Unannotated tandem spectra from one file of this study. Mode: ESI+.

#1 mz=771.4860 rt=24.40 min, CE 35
moderate (5-25%) | 771.434
intense (>25%) | 771.428

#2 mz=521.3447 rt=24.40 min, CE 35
faint (<5%) | 503.390 / 512.404 / 504.329 / 395.181 / 477.258 / 503.890 / 477.334
moderate (5-25%) | 171.066 / 243.111 / 287.155 / 259.122 / 155.070 / 511.903 / 382.205 / 435.251 / 422.241 / 199.098 / 287.134 / 477.299 / 463.320 / 503.325 / 383.269 / 382.174 / 435.214 / 259.105 / 511.854 / 215.094 / 227.131 / 422.204 / 463.279 / 381.201 / 503.280
intense (>25%) | 381.170 / 421.235 / 243.126 / 421.199

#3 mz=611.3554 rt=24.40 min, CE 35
faint (<5%) | 470.220 / 525.217 / 325.065
moderate (5-25%) | 470.262 / 510.248 / 593.392 / 485.321 / 347.155 / 285.016 / 509.291
intense (>25%) | 356.082 / 355.081 / 356.053 / 355.053 / 357.080 / 485.366 / 510.297 / 357.051 / 525.268

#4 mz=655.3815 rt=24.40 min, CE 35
moderate (5-25%) | 637.421 / 529.345 / 570.300 / 514.290
intense (>25%) | 569.296 / 529.396 / 554.325 / 569.241 / 554.271

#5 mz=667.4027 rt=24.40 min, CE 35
faint (<5%) | 403.194 / 579.350 / 271.152 / 595.309 / 419.189 / 315.142 / 649.443 / 447.220 / 315.177 / 271.116 / 287.147 / 375.163 / 227.089 / 331.136 / 257.136
moderate (5-25%) | 581.293 / 621.397 / 541.262
intense (>25%) | 667.402

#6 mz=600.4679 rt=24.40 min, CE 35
faint (<5%) | 327.211 / 309.177 / 371.240 / 397.257 / 177.115 / 265.154 / 451.380 / 353.201 / 451.340 / 221.130 / 327.187 / 302.285 / 371.210 / 397.224 / 407.351 / 496.411 / 283.182 / 258.257
moderate (5-25%) | 301.283 / 257.254 / 539.438 / 584.411 / 495.409 / 301.260 / 539.385 / 257.237 / 309.200 / 416.272 / 495.363 / 265.172 / 221.143 / 415.233 / 353.228 / 416.236
intense (>25%) | 584.471 / 415.269

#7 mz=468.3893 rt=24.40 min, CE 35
faint (<5%) | 452.343 / 329.182 / 284.186
moderate (5-25%) | 283.183 / 452.384 / 283.163
intense (>25%) | 451.340

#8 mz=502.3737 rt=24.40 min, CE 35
faint (<5%) | 360.222 / 359.218 / 291.240 / 360.193 / 291.220
intense (>25%) | 485.321

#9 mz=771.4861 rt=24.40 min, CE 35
intense (>25%) | 771.440

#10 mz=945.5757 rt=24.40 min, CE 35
faint (<5%) | 859.466 / 885.554 / 681.367
intense (>25%) | 945.575

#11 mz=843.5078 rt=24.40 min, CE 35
faint (<5%) | 797.502 / 579.298 / 717.365 / 755.461 / 491.246 / 771.410
moderate (5-25%) | 757.398
intense (>25%) | 843.507

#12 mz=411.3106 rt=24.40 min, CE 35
faint (<5%) | 165.091 / 209.117 / 337.253 / 305.248 / 343.222 / 305.157 / 367.158
moderate (5-25%) | 272.157
intense (>25%) | 271.154
